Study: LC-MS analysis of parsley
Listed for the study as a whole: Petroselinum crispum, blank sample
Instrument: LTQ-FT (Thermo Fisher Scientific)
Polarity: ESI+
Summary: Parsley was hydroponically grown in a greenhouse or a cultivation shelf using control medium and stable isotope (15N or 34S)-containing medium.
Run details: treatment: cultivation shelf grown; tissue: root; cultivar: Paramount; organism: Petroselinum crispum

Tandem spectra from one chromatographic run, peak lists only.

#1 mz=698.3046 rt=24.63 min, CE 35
data = [
    (301.184, 2041),
    (434.196, 4946),
    (476.186, 5410),
    (522.208, 3132),
    (523.433, 2463),
    (528.136, 2142),
    (544.407, 1971),
    (564.289, 2164),
    (566.877, 1726),
    (608.453, 9999),
    (624.880, 2263),
    (653.737, 4462),
    (662.202, 2597),
    (680.172, 5058)
]

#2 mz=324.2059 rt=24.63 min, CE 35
data = [
    (268.174, 9999)
]

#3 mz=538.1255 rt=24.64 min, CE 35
data = [
    (231.126, 626),
    (306.080, 1063),
    (307.169, 581),
    (317.180, 487),
    (334.091, 9999),
    (335.094, 5380),
    (409.065, 7563),
    (410.167, 3991),
    (520.319, 1022),
    (521.317, 774)
]

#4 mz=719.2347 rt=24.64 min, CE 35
data = [
    (248.940, 2197),
    (323.260, 3225),
    (364.996, 1537),
    (395.176, 1650),
    (484.330, 2413),
    (517.396, 1675),
    (518.991, 1523),
    (534.620, 4272),
    (537.274, 1527),
    (587.333, 6948),
    (588.365, 3127),
    (683.553, 2502),
    (700.712, 2008),
    (701.614, 9999)
]

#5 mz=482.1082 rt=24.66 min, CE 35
data = [
    (352.116, 9999),
    (353.116, 2251),
    (463.208, 671)
]

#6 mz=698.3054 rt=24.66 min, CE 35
data = [
    (396.309, 2478),
    (476.306, 5908),
    (482.999, 2995),
    (506.224, 8368),
    (527.623, 6742),
    (551.343, 3095),
    (566.390, 9999),
    (600.305, 7875),
    (608.184, 6825),
    (638.168, 2298),
    (662.438, 3005),
    (680.977, 2688),
    (686.644, 8774),
    (688.774, 5131)
]

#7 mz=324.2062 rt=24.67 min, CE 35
data = [
    (268.165, 9999)
]

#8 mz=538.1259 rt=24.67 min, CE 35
data = [
    (231.072, 603),
    (306.065, 1061),
    (307.130, 577),
    (317.067, 420),
    (334.065, 9999),
    (335.056, 5400),
    (409.120, 8744),
    (410.133, 4814),
    (520.223, 1061),
    (521.211, 991)
]

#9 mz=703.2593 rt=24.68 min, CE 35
data = [
    (274.718, 1892),
    (363.396, 9999),
    (457.230, 1894),
    (485.924, 2147),
    (494.299, 1639),
    (508.361, 2568),
    (522.240, 3076),
    (541.188, 2230),
    (572.336, 6777),
    (573.243, 3310),
    (611.463, 5869),
    (639.161, 3213),
    (654.474, 2817),
    (684.680, 7280)
]

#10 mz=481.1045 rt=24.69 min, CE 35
data = [
    (352.096, 9999),
    (353.131, 1780),
    (463.234, 632)
]

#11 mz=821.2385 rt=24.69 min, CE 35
data = [
    (283.049, 3628),
    (476.210, 4702),
    (535.204, 9999),
    (640.694, 8681),
    (682.097, 4182),
    (689.618, 9189),
    (774.247, 9042),
    (789.734, 6298),
    (801.768, 6620),
    (804.358, 8598),
    (805.077, 6840)
]

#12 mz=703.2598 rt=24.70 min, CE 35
data = [
    (363.386, 7382),
    (532.732, 4160),
    (552.086, 9228),
    (570.225, 3310),
    (571.219, 5449),
    (572.201, 2768),
    (580.429, 4072),
    (624.102, 4858),
    (630.615, 4480),
    (641.342, 5917),
    (653.111, 3523),
    (658.483, 3298),
    (684.894, 6811),
    (686.128, 9999)
]

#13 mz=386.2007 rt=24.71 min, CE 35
data = [
    (224.143, 1759),
    (254.167, 2220),
    (258.916, 1743),
    (265.155, 1683),
    (281.818, 4343),
    (295.086, 2376),
    (311.246, 1208),
    (321.955, 1230),
    (340.293, 4016),
    (345.012, 1760),
    (350.671, 3042),
    (366.040, 3264),
    (368.221, 9999),
    (369.260, 3647)
]

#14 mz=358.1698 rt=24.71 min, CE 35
data = [
    (149.967, 454),
    (208.898, 539),
    (209.902, 1337),
    (226.989, 653),
    (259.325, 435),
    (259.964, 2610),
    (293.307, 1146),
    (294.820, 7782),
    (295.934, 9999),
    (312.798, 1777),
    (314.857, 574),
    (340.394, 5878),
    (341.197, 5117),
    (341.875, 4724)
]

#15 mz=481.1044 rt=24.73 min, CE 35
data = [
    (352.098, 9999),
    (463.228, 657)
]

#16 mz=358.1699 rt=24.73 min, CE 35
data = [
    (114.953, 654),
    (208.788, 1324),
    (258.062, 882),
    (258.902, 3679),
    (294.359, 1933),
    (294.965, 9999),
    (339.806, 1095),
    (340.720, 5107)
]

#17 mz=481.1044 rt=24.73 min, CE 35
data = [
    (352.182, 4328),
    (353.163, 9452),
    (354.133, 9999),
    (464.157, 966),
    (465.187, 904)
]

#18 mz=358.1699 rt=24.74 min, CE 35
data = [
    (151.120, 828),
    (164.048, 741),
    (209.086, 976),
    (258.744, 2851),
    (259.851, 4084),
    (269.121, 1597),
    (278.165, 705),
    (295.297, 9115),
    (296.157, 9140),
    (313.102, 1293),
    (340.382, 8197),
    (340.991, 2893),
    (341.862, 9999),
    (350.397, 858)
]

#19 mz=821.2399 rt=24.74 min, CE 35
data = [
    (336.222, 2257),
    (360.403, 1798),
    (525.121, 1953),
    (535.088, 5966),
    (541.392, 6196),
    (620.493, 1804),
    (622.217, 4519),
    (641.094, 7802),
    (687.877, 2561),
    (707.292, 2859),
    (730.082, 9999),
    (769.447, 7260),
    (790.385, 7402)
]

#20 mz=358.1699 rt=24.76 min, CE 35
data = [
    (114.976, 699),
    (208.867, 1830),
    (258.833, 4428),
    (295.095, 9999),
    (340.163, 1208),
    (340.786, 5551)
]

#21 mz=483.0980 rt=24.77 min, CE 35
data = [
    (352.137, 3523),
    (353.143, 7904),
    (354.145, 9999),
    (464.213, 782),
    (465.276, 690)
]

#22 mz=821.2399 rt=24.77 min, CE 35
data = [
    (449.445, 5947),
    (557.225, 3757),
    (690.070, 1752),
    (734.529, 2391),
    (756.991, 9999),
    (778.155, 6567),
    (803.964, 6537)
]

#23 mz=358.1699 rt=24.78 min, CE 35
data = [
    (114.960, 631),
    (195.962, 517),
    (197.144, 528),
    (208.908, 773),
    (209.949, 680),
    (226.146, 627),
    (258.749, 1028),
    (294.878, 5873),
    (295.975, 9999),
    (313.025, 885),
    (316.822, 566),
    (339.972, 668),
    (341.387, 2693),
    (341.989, 2820)
]

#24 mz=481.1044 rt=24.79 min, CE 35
data = [
    (352.144, 9999),
    (463.188, 710)
]

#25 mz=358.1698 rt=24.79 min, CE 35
data = [
    (115.010, 640),
    (208.803, 1088),
    (258.280, 966),
    (258.951, 2654),
    (294.842, 9999),
    (339.911, 980),
    (340.766, 4560)
]

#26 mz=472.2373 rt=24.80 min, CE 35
data = [
    (174.098, 644),
    (264.094, 9999),
    (295.075, 2710),
    (339.810, 1971),
    (356.310, 702),
    (425.361, 458),
    (426.134, 946),
    (435.431, 486),
    (436.150, 758),
    (453.419, 839),
    (454.360, 738),
    (455.121, 536),
    (462.993, 707)
]

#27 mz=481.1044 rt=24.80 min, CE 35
data = [
    (352.149, 4016),
    (353.174, 9398),
    (354.102, 9999),
    (464.176, 875),
    (465.280, 760)
]

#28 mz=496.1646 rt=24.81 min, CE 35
data = [
    (144.958, 1839),
    (162.934, 2243),
    (177.099, 1084),
    (207.038, 1689),
    (230.993, 912),
    (249.001, 900),
    (267.031, 8041),
    (284.836, 969),
    (302.847, 6782),
    (320.163, 1575),
    (320.878, 9999),
    (338.867, 6855),
    (356.204, 4995),
    (479.115, 918)
]

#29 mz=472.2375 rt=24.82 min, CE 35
data = [
    (174.053, 959),
    (245.162, 894),
    (258.999, 1766),
    (264.114, 9999),
    (295.013, 3867),
    (310.236, 715),
    (325.099, 651),
    (339.787, 2629),
    (343.244, 804),
    (405.960, 915),
    (425.523, 668),
    (426.134, 475),
    (453.372, 1572),
    (462.772, 1041)
]

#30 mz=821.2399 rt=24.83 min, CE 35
data = [
    (296.346, 3108),
    (404.306, 7304),
    (481.115, 6015),
    (615.049, 3093),
    (669.272, 3127),
    (732.819, 4775),
    (740.576, 9999),
    (785.648, 7792)
]

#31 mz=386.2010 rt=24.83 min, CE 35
data = [
    (133.065, 2406),
    (224.205, 1850),
    (240.151, 2293),
    (259.158, 3877),
    (273.333, 3891),
    (295.083, 7963),
    (296.228, 9247),
    (340.264, 5878),
    (342.316, 3032),
    (350.149, 5829),
    (365.892, 5546),
    (368.192, 9999),
    (369.150, 4502),
    (376.999, 3484)
]

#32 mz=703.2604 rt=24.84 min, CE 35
data = [
    (363.257, 2668),
    (419.258, 1643),
    (457.120, 1036),
    (503.357, 1090),
    (513.219, 1421),
    (532.796, 9999),
    (544.006, 2710),
    (570.227, 2790),
    (571.339, 2990),
    (591.139, 3198),
    (611.137, 2077),
    (613.299, 1043),
    (675.034, 816)
]

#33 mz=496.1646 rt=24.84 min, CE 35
data = [
    (144.983, 1267),
    (207.056, 1339),
    (249.102, 1372),
    (267.127, 8041),
    (302.915, 5024),
    (320.050, 1490),
    (320.997, 9999),
    (338.250, 964),
    (338.981, 6152),
    (356.212, 4257),
    (365.117, 1195),
    (425.080, 1979),
    (477.848, 1044),
    (478.862, 1438)
]

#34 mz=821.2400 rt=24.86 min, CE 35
data = [
    (332.265, 4675),
    (340.132, 9696),
    (379.340, 3779),
    (435.004, 9091),
    (438.669, 7558),
    (558.571, 1993),
    (613.246, 8319),
    (615.191, 9999),
    (653.610, 4533),
    (659.479, 4533),
    (775.837, 7026),
    (802.216, 3642)
]

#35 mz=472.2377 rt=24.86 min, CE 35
data = [
    (174.171, 436),
    (258.782, 1501),
    (264.098, 9999),
    (294.868, 3530),
    (302.123, 553),
    (339.740, 2396),
    (368.104, 649),
    (425.241, 717),
    (426.156, 508),
    (442.423, 915),
    (453.831, 532),
    (454.467, 522)
]

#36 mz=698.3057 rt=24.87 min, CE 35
data = [
    (287.135, 2269),
    (434.483, 4111),
    (435.327, 6201),
    (476.994, 7690),
    (507.232, 3242),
    (521.152, 3630),
    (561.390, 2856),
    (566.428, 9999),
    (567.242, 2597),
    (572.305, 3894),
    (573.290, 4895),
    (601.703, 2824),
    (608.566, 9423),
    (681.576, 7670)
]

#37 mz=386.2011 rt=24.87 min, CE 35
data = [
    (178.203, 1592),
    (187.860, 2185),
    (223.141, 1348),
    (254.090, 1655),
    (258.835, 4812),
    (273.202, 1110),
    (294.347, 3230),
    (295.202, 9999),
    (296.294, 2269),
    (340.319, 1741),
    (342.146, 1618),
    (350.129, 1612),
    (366.781, 1914),
    (368.284, 7035)
]

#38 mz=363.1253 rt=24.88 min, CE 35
data = [
    (229.051, 1312),
    (231.120, 9999),
    (258.901, 1695),
    (272.975, 5034),
    (275.070, 2883),
    (296.077, 1286),
    (314.952, 1432),
    (316.206, 4091),
    (317.182, 3479),
    (318.191, 1477),
    (320.325, 1841),
    (333.108, 7001),
    (344.195, 3359),
    (345.297, 4724)
]

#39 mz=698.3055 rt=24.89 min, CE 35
data = [
    (348.050, 5746),
    (404.985, 5903),
    (476.514, 2571),
    (483.083, 6459),
    (491.471, 6943),
    (521.298, 6616),
    (537.377, 1765),
    (566.478, 9189),
    (590.415, 4011),
    (606.803, 4951),
    (608.222, 9164),
    (618.638, 9999)
]

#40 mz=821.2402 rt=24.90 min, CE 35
data = [
    (405.428, 5224),
    (641.033, 9999),
    (658.291, 4419),
    (703.155, 5810),
    (785.055, 4619),
    (803.551, 7421)
]

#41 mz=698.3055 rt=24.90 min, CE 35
data = [
    (360.206, 4995),
    (530.147, 9999)
]

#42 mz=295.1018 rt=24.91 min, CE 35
data = [
    (97.010, 4118),
    (114.974, 8847),
    (127.037, 1127),
    (132.964, 3491),
    (145.038, 5014),
    (174.998, 2153),
    (204.983, 1274),
    (228.132, 1102),
    (241.069, 4509),
    (249.085, 1145),
    (250.248, 903),
    (259.030, 9999),
    (271.179, 1041),
    (276.937, 9257)
]

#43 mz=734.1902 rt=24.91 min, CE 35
data = [
    (348.869, 1322),
    (364.171, 9369),
    (394.157, 9999),
    (395.029, 1380),
    (406.363, 954),
    (489.439, 980),
    (490.176, 965),
    (525.305, 2029),
    (526.250, 8300),
    (553.352, 960),
    (558.334, 1120),
    (587.574, 1387),
    (600.522, 718),
    (601.361, 932)
]

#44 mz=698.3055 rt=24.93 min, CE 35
data = [
    (222.279, 2890),
    (329.219, 1250),
    (394.223, 2055),
    (434.428, 5024),
    (438.320, 2807),
    (461.032, 2981),
    (476.234, 4746),
    (512.019, 1255),
    (566.350, 9999),
    (567.383, 4648),
    (608.410, 7123),
    (637.276, 1672),
    (680.492, 1328),
    (681.745, 1887)
]

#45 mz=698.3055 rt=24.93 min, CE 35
data = [
    (360.235, 4443),
    (530.249, 9999)
]

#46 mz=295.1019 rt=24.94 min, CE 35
data = [
    (97.021, 4099),
    (115.008, 9735),
    (127.041, 939),
    (132.974, 4436),
    (145.027, 5805),
    (169.118, 916),
    (175.004, 1752),
    (204.989, 1203),
    (217.042, 748),
    (223.036, 1094),
    (241.042, 5424),
    (249.030, 702),
    (259.120, 9999),
    (277.089, 7348)
]

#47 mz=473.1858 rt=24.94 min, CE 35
data = [
    (245.136, 518),
    (264.040, 9999),
    (265.243, 2477),
    (295.000, 3957),
    (296.038, 502),
    (340.218, 722),
    (340.908, 1050),
    (367.963, 882),
    (368.932, 1565),
    (395.104, 528),
    (427.242, 657),
    (454.372, 496),
    (455.180, 581),
    (463.253, 458)
]

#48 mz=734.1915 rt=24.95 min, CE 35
data = [
    (317.901, 1394),
    (364.017, 9999),
    (394.203, 1821),
    (496.224, 654),
    (526.449, 3730),
    (601.801, 5507)
]

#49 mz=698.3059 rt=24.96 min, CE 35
data = [
    (360.194, 3430),
    (530.197, 9999)
]

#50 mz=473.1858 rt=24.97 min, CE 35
data = [
    (174.120, 1658),
    (175.059, 607),
    (245.154, 1191),
    (258.909, 1586),
    (264.008, 9999),
    (265.065, 1656),
    (294.045, 821),
    (295.126, 2654),
    (340.087, 932),
    (368.060, 1196),
    (368.809, 1057),
    (395.023, 916),
    (426.218, 1022),
    (435.994, 642)
]

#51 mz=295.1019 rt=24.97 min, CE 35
data = [
    (96.930, 4553),
    (114.996, 9999),
    (127.008, 1084),
    (132.968, 4597),
    (145.008, 5839),
    (162.853, 722),
    (169.101, 1048),
    (174.934, 2097),
    (204.950, 1157),
    (217.037, 698),
    (223.092, 882),
    (241.056, 4819),
    (259.162, 9315),
    (277.065, 7612)
]

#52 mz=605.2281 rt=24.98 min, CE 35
data = [
    (264.920, 9999),
    (295.039, 6699),
    (295.895, 2478),
    (311.369, 2264),
    (340.298, 4372),
    (396.070, 1489),
    (396.970, 2210),
    (427.377, 4143),
    (432.279, 1616),
    (434.762, 2112),
    (436.433, 1455),
    (471.824, 1449),
    (472.756, 2165),
    (539.472, 1384)
]

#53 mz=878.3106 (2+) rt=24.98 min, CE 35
data = [
    (304.633, 9999),
    (388.030, 9750),
    (506.674, 6054),
    (732.679, 2090)
]

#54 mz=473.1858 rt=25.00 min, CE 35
data = [
    (174.140, 803),
    (264.118, 9999),
    (265.048, 765),
    (277.110, 661),
    (295.048, 3952),
    (339.653, 2001),
    (368.323, 1516),
    (454.352, 759)
]

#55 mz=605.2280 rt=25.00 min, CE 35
data = [
    (228.854, 1667),
    (265.096, 9999),
    (265.808, 1750),
    (294.786, 3779),
    (340.308, 2876),
    (396.199, 3825),
    (397.412, 1443),
    (429.511, 1423),
    (454.024, 1205),
    (472.513, 2976),
    (526.998, 1299),
    (538.410, 1401),
    (586.388, 3440),
    (587.806, 2495)
]

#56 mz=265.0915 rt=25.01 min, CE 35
data = [
    (132.838, 440),
    (145.125, 665),
    (149.063, 492),
    (211.018, 458),
    (228.993, 9999),
    (247.033, 4653)
]

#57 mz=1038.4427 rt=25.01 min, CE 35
data = [
    (831.306, 2925),
    (907.538, 3803),
    (972.568, 9999)
]

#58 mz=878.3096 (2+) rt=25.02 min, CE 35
data = [
    (481.320, 9560),
    (559.362, 3960),
    (608.642, 9999),
    (749.211, 2693),
    (811.263, 5693),
    (818.769, 8412)
]

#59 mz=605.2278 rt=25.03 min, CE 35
data = [
    (247.080, 3852),
    (259.001, 1330),
    (264.917, 9999),
    (276.991, 1279),
    (295.102, 9652),
    (395.869, 4848),
    (397.032, 3718),
    (444.391, 2802),
    (471.903, 3051),
    (473.341, 1579),
    (475.071, 1113),
    (492.655, 1727),
    (586.592, 2671),
    (587.426, 4545)
]

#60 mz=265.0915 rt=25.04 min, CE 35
data = [
    (132.983, 480),
    (145.039, 1093),
    (149.027, 500),
    (174.891, 439),
    (229.023, 9999),
    (246.959, 4924)
]

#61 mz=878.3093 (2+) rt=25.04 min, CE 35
data = [
    (399.352, 2849),
    (535.115, 9165),
    (542.558, 9999),
    (746.997, 3325),
    (1121.831, 3438)
]

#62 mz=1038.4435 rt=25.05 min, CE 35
data = [
    (713.472, 3718),
    (731.405, 7826),
    (775.635, 9999)
]

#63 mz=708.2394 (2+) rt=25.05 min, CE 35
data = [
    (364.747, 1523),
    (411.134, 9999),
    (442.310, 4746),
    (522.242, 2600),
    (589.370, 8603),
    (690.901, 6279)
]

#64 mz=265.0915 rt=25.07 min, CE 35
data = [
    (132.940, 437),
    (144.900, 856),
    (149.004, 416),
    (174.891, 410),
    (229.047, 9999),
    (246.964, 4724)
]

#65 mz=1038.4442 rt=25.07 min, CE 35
data = [
    (775.154, 3484),
    (861.470, 3310),
    (907.479, 9999),
    (997.247, 5576)
]

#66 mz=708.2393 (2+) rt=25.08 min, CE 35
data = [
    (305.915, 3029),
    (373.225, 5024),
    (644.269, 9999),
    (685.601, 5610),
    (690.792, 3957)
]

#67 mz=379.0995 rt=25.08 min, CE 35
data = [
    (223.271, 505),
    (247.150, 9999),
    (248.145, 420),
    (264.861, 887),
    (303.134, 431),
    (305.218, 2455),
    (331.238, 571),
    (343.143, 1137),
    (360.101, 487),
    (361.245, 917)
]

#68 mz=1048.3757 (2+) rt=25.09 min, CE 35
data = [
    (704.304, 4409),
    (706.042, 8632),
    (865.271, 9999)
]

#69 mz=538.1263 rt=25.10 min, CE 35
data = [
    (231.149, 626),
    (306.101, 1219),
    (317.088, 494),
    (334.028, 9999),
    (367.945, 1443),
    (395.116, 1417),
    (409.169, 6762),
    (472.093, 516),
    (520.201, 904)
]

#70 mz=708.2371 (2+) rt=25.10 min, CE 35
data = [
    (505.423, 5380),
    (518.412, 3916),
    (537.846, 7577),
    (579.080, 6367),
    (690.071, 9999)
]

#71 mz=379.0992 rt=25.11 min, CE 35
data = [
    (208.941, 630),
    (216.133, 465),
    (247.061, 9999),
    (264.974, 1106),
    (289.131, 641),
    (305.308, 2275),
    (308.369, 638),
    (321.204, 720),
    (343.115, 716),
    (360.240, 478),
    (361.349, 4855),
    (362.193, 541)
]

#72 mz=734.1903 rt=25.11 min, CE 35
data = [
    (246.253, 1688),
    (364.013, 7006),
    (376.129, 743),
    (393.365, 5248),
    (394.061, 9999),
    (467.563, 2424),
    (496.027, 2313),
    (507.968, 3352),
    (525.805, 3488),
    (716.300, 3110)
]

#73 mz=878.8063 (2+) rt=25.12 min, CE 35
data = [
    (450.994, 2815),
    (621.695, 2391),
    (649.486, 2553),
    (707.995, 7572),
    (716.373, 2951),
    (727.504, 4243),
    (741.600, 9687),
    (766.211, 9999),
    (788.057, 4851)
]

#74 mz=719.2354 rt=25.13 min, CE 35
data = [
    (202.924, 2402),
    (244.268, 2112),
    (247.088, 3222),
    (259.154, 1055),
    (379.090, 7289),
    (529.271, 7289),
    (548.805, 9999),
    (564.128, 5087),
    (584.100, 2403),
    (586.572, 1534),
    (587.267, 2403)
]

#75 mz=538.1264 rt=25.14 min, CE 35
data = [
    (231.042, 650),
    (306.009, 1077),
    (317.085, 577),
    (334.077, 9999),
    (368.073, 899),
    (395.121, 845),
    (409.107, 7524),
    (520.235, 1280)
]

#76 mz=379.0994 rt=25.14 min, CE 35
data = [
    (111.879, 796),
    (129.084, 914),
    (247.057, 6391),
    (264.716, 1242),
    (291.010, 905),
    (305.301, 3979),
    (308.264, 1850),
    (319.136, 658),
    (332.237, 617),
    (344.275, 503),
    (361.254, 9999),
    (362.389, 3264),
    (369.150, 1077),
    (370.186, 601)
]

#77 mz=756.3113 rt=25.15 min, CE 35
data = [
    (383.111, 7065),
    (398.091, 1489),
    (416.446, 4707),
    (437.303, 3227),
    (492.238, 5302),
    (548.046, 2491),
    (580.210, 9999),
    (624.195, 2353),
    (639.619, 2106),
    (668.156, 4365),
    (738.215, 5751)
]

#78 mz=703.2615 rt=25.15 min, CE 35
data = [
    (270.934, 747),
    (277.213, 510),
    (301.056, 654),
    (319.137, 3305),
    (363.365, 516),
    (365.133, 7875),
    (379.344, 518),
    (395.198, 528),
    (433.203, 569),
    (441.135, 2040),
    (461.204, 512),
    (497.132, 9999),
    (573.040, 1108),
    (641.106, 539)
]

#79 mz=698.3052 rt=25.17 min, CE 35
data = [
    (327.389, 1300),
    (335.083, 2436),
    (344.388, 2378),
    (433.221, 1909),
    (434.419, 5663),
    (468.436, 1683),
    (476.231, 9999),
    (528.390, 2278),
    (535.956, 2225),
    (565.320, 1714),
    (566.362, 8178),
    (599.790, 4453),
    (607.306, 3454),
    (652.966, 4543)
]

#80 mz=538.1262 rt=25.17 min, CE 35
data = [
    (231.173, 681),
    (306.032, 1103),
    (317.161, 559),
    (334.040, 9999),
    (368.036, 474),
    (395.184, 609),
    (409.107, 7577),
    (520.261, 1310)
]

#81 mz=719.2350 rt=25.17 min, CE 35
data = [
    (346.182, 3457),
    (395.347, 4631),
    (483.336, 2510),
    (504.887, 8485),
    (557.041, 3896),
    (557.667, 4753),
    (573.003, 7323),
    (581.942, 2398),
    (584.382, 6054),
    (587.179, 9950),
    (604.244, 2629),
    (700.298, 4223),
    (701.545, 9999),
    (702.388, 5488)
]

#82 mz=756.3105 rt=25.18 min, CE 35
data = [
    (484.315, 8359),
    (513.456, 7201),
    (548.278, 7470),
    (738.182, 9999)
]

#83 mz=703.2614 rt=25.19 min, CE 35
data = [
    (271.035, 705),
    (319.106, 2362),
    (365.170, 8529),
    (440.909, 956),
    (451.242, 484),
    (461.293, 808),
    (479.157, 418),
    (497.237, 9999),
    (572.954, 1964)
]

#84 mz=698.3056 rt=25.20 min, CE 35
data = [
    (229.246, 1603),
    (335.254, 2008),
    (358.195, 2203),
    (434.334, 9999),
    (438.477, 831),
    (441.845, 673),
    (474.707, 1673),
    (476.214, 4946),
    (565.857, 4975),
    (566.550, 9662),
    (567.328, 958),
    (607.458, 954),
    (608.302, 3930),
    (680.311, 2250)
]

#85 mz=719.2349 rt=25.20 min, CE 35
data = [
    (360.165, 3252),
    (370.019, 3520),
    (450.728, 3164),
    (492.238, 3054),
    (509.224, 8471),
    (543.103, 9633),
    (548.367, 8466),
    (549.245, 6650),
    (600.241, 4877),
    (615.363, 8056),
    (618.817, 8583),
    (682.875, 4409),
    (702.349, 3381),
    (704.064, 9999)
]

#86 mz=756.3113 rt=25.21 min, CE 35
data = [
    (280.767, 9101),
    (282.310, 6581),
    (429.329, 1575),
    (544.441, 4087),
    (627.475, 9999),
    (707.420, 4016),
    (720.463, 2029),
    (733.637, 6894),
    (738.667, 5869)
]

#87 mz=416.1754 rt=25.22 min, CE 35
data = [
    (162.986, 429),
    (303.019, 436),
    (320.055, 572),
    (320.922, 4924),
    (338.875, 9999),
    (352.858, 483),
    (398.158, 669),
    (398.992, 674)
]

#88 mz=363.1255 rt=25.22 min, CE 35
data = [
    (201.137, 2064),
    (229.051, 7870),
    (231.155, 4834),
    (273.055, 2328),
    (274.290, 1654),
    (275.181, 1859),
    (315.121, 1992),
    (316.261, 2192),
    (317.235, 1764),
    (326.376, 1880),
    (333.162, 3581),
    (335.218, 1422),
    (344.256, 9999),
    (345.182, 7939)
]

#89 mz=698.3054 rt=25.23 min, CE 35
data = [
    (344.277, 887),
    (433.341, 4201),
    (434.438, 6689),
    (475.347, 856),
    (564.993, 3606),
    (566.322, 9999),
    (567.052, 1165),
    (577.610, 1055),
    (589.910, 888),
    (606.328, 1211),
    (607.494, 5000),
    (608.439, 1726),
    (653.696, 757),
    (667.340, 1496)
]

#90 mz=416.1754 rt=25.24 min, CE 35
data = [
    (151.981, 410),
    (302.925, 426),
    (320.291, 835),
    (320.947, 4672),
    (338.868, 9999),
    (398.734, 1139)
]

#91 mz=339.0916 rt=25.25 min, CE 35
data = [
    (144.943, 711),
    (159.128, 1048),
    (162.953, 1731),
    (177.206, 1786),
    (219.190, 2956),
    (267.181, 636),
    (285.102, 460),
    (293.167, 853),
    (298.115, 959),
    (303.172, 1400),
    (304.213, 2707),
    (320.264, 8998),
    (321.117, 9999),
    (329.946, 669)
]
